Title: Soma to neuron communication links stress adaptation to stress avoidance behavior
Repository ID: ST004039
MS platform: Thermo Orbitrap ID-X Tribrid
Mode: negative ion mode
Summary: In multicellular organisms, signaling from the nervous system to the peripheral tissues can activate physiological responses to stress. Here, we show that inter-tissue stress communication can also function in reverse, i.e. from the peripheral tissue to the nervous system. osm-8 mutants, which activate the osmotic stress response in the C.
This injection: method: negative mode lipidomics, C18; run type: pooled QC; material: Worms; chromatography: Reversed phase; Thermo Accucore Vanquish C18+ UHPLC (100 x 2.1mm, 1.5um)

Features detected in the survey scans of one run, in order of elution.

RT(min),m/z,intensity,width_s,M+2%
3.50,285.243,1.6e5,12,-
3.50,664.383,1.5e5,17,-
3.50,325.238,1.3e5,23,-
3.50,704.413,1.2e5,21,-
3.50,621.358,1.1e5,11,-
3.50,361.132,9.9e4,11,-
3.50,387.275,8.5e4,24,-
3.50,409.295,5.8e4,38,-
3.50,924.523,4.6e4,14,-
3.52,606.377,2.4e5,6,-
3.52,513.128,2.2e5,12,-
3.52,319.227,1.7e5,6,-
3.52,283.228,1.7e5,137,-
3.52,383.280,1.5e5,41,-
3.52,774.455,1.2e5,6,-
3.52,329.233,1.1e5,114,-
3.52,447.311,9.5e4,15,-
3.52,507.332,9.1e4,8,-
3.52,425.290,7.9e4,23,-
3.52,943.536,5.7e4,9,-
3.55,413.327,1.8e5,38,-
3.55,411.311,1.3e5,50,-
3.55,960.544,1.1e5,32,-
3.55,576.330,1.0e5,8,-
3.55,369.264,1.0e5,52,-
3.55,397.295,9.3e4,23,-
3.55,561.332,8.9e4,11,-
3.55,399.311,8.0e4,30,-
3.55,471.332,6.9e4,56,-
3.55,459.296,6.3e4,27,-
3.55,443.337,5.5e4,11,-
3.55,415.270,5.3e4,43,-
3.57,451.200,3.3e5,8,-
3.57,301.201,3.2e5,6,-
3.57,327.254,3.0e5,40,-
3.57,313.238,2.4e5,24,-
3.57,511.400,1.6e5,27,-
3.57,487.327,1.4e5,11,-
3.57,469.353,1.4e5,30,-
3.57,385.259,1.3e5,18,-
3.57,455.337,1.3e5,29,-
3.57,371.280,1.3e5,41,-
3.57,724.440,1.2e5,14,-
3.57,581.442,1.2e5,12,-
3.57,533.260,1.1e5,9,-
3.57,539.395,1.1e5,21,-
3.57,527.395,9.7e4,24,-
3.57,397.223,8.8e4,29,-
3.57,491.285,8.7e4,15,-
3.57,485.348,8.7e4,26,-
3.57,952.553,8.1e4,23,-
3.57,575.344,7.7e4,12,-
3.57,505.229,7.7e4,38,-
3.57,515.249,7.5e4,41,-
3.57,443.301,7.4e4,41,-
3.57,507.244,6.9e4,125,-
3.57,499.364,6.8e4,41,-
3.57,499.400,6.6e4,14,-
3.57,513.416,6.6e4,41,-
3.57,958.528,6.3e4,41,-
3.60,391.179,3.8e5,9,-
3.60,369.301,3.5e5,37,-
3.60,372.275,3.0e5,8,-
3.60,285.207,2.6e5,27,-
3.60,648.388,2.2e5,9,-
3.60,706.429,2.0e5,11,-
3.60,301.235,1.8e5,8,-
3.60,438.294,1.5e5,17,-
3.60,497.384,1.5e5,35,-
3.60,439.342,1.4e5,26,-
3.60,660.387,1.3e5,9,-
3.60,509.384,1.3e5,14,-
3.60,503.249,1.2e5,9,-
3.60,339.254,1.2e5,40,-
3.60,942.532,1.1e5,11,-
3.60,552.330,1.0e5,8,-
3.60,423.347,1.0e5,40,-
3.60,467.337,9.0e4,26,-
3.60,397.259,8.3e4,32,-
3.60,511.363,7.6e4,26,-
3.60,323.259,7.3e4,18,-
3.60,469.317,7.2e4,18,-
3.60,591.302,6.8e4,14,-
3.60,497.348,6.8e4,58,-
3.60,537.415,6.7e4,11,-
3.60,274.101,6.0e4,29,-
3.60,429.176,5.9e4,64,-
3.60,277.181,5.4e4,23,-
3.60,499.291,5.1e4,14,-
3.63,473.283,3.8e5,27,-
3.63,530.197,2.9e5,9,-
3.63,353.306,1.9e5,40,-
3.63,437.363,1.9e5,24,-
3.63,569.442,1.7e5,9,-
3.63,550.315,1.7e5,8,-
3.63,439.379,1.7e5,37,-
3.63,730.429,1.6e5,15,-
3.63,722.424,1.5e5,8,-
3.63,367.285,1.5e5,29,-
3.63,465.223,1.4e5,6,-
3.63,427.342,1.3e5,27,-
3.63,385.295,1.3e5,29,-
3.63,846.476,1.2e5,18,-
3.63,399.275,1.1e5,59,-
3.63,602.346,1.1e5,8,-
3.63,525.379,1.1e5,27,-
3.63,625.468,1.0e5,35,-
3.63,553.411,1.0e5,23,-
3.63,666.398,9.3e4,15,-
3.63,483.405,9.1e4,43,-
3.63,456.377,8.6e4,35,-
3.63,900.523,8.6e4,15,-
3.63,618.340,8.6e4,12,-
3.63,457.317,8.0e4,24,-
3.63,597.437,7.9e4,35,-
3.63,481.353,7.7e4,47,-
3.63,399.166,7.6e4,56,-
3.63,828.466,7.3e4,21,-
3.63,454.361,6.7e4,12,-
3.63,623.452,6.6e4,21,-
3.63,410.335,5.9e4,11,-
3.63,357.301,5.3e4,12,-
3.65,411.347,3.7e5,33,-
3.65,467.374,2.7e5,35,-
3.65,311.259,2.5e5,26,-
3.65,355.285,2.1e5,34,-
3.65,383.316,1.9e5,30,-
3.65,652.383,1.3e5,8,-
3.65,327.290,1.2e5,15,-
3.65,282.244,1.2e5,6,-
3.65,396.217,9.7e4,11,-
3.65,541.411,9.1e4,41,-
3.65,483.332,8.8e4,20,-
3.65,551.431,8.6e4,29,-
3.65,548.296,8.5e4,8,-
3.65,961.547,8.1e4,32,-
3.65,513.379,7.5e4,32,-
3.65,583.421,7.5e4,21,-
3.65,257.212,7.2e4,18,-
3.65,527.431,6.5e4,38,-
3.65,870.512,6.5e4,20,-
3.68,748.439,1.6e5,11,-
3.68,299.222,1.2e5,27,-
3.68,451.342,8.1e4,27,-
3.68,357.264,8.0e4,29,-
3.68,300.153,4.8e4,46,-
3.70,564.344,1.9e5,6,-
3.70,395.316,1.7e5,34,-
3.70,409.332,1.7e5,26,-
3.70,397.332,1.7e5,41,-
3.70,469.389,1.5e5,38,-
3.70,453.358,1.4e5,43,-
3.70,604.361,1.2e5,9,-
3.70,483.369,1.2e5,34,-
3.70,932.527,9.5e4,27,-
3.70,493.389,7.9e4,24,-
3.70,948.521,7.8e4,52,-
3.70,646.372,7.7e4,9,-
3.70,387.238,5.3e4,17,-
3.70,543.353,4.5e4,21,-
3.73,744.445,2.5e5,14,-
3.73,405.222,2.1e5,8,-
3.73,425.327,1.9e5,43,-
3.73,720.445,1.8e5,9,-
3.73,738.455,1.8e5,8,-
3.73,739.018,1.6e5,8,-
3.73,523.400,1.1e5,21,-
3.73,481.389,9.5e4,26,-
3.73,830.481,8.7e4,33,-
3.73,564.330,7.9e4,9,-
3.73,587.344,5.0e4,14,-
3.73,628.361,4.4e4,9,-
3.75,681.296,2.6e5,6,-
3.75,299.026,2.4e5,8,-
3.75,795.272,2.3e5,12,-
3.75,325.275,2.0e5,52,-
3.75,517.338,2.0e5,8,-
3.75,913.513,1.9e5,6,-
3.75,388.306,1.5e5,8,-
3.75,525.416,1.4e5,43,-
3.75,680.413,1.2e5,8,-
3.75,926.538,1.1e5,40,-
3.75,381.300,1.1e5,21,-
3.75,567.426,1.1e5,33,-
3.75,944.549,1.0e5,37,-
3.75,441.358,1.0e5,41,-
3.75,431.316,9.8e4,6,-
3.75,757.326,9.5e4,9,-
3.75,375.275,9.5e4,9,-
3.75,950.537,9.1e4,44,-
3.75,888.523,8.5e4,43,-
3.75,583.458,8.3e4,53,-
3.75,433.171,8.1e4,15,-
3.75,309.170,7.8e4,17,-
3.75,341.306,7.8e4,59,-
3.75,595.457,7.6e4,46,-
3.75,609.473,7.1e4,32,-
3.75,908.528,7.0e4,21,-
3.75,876.503,6.7e4,8,-
3.75,455.301,6.1e4,50,-
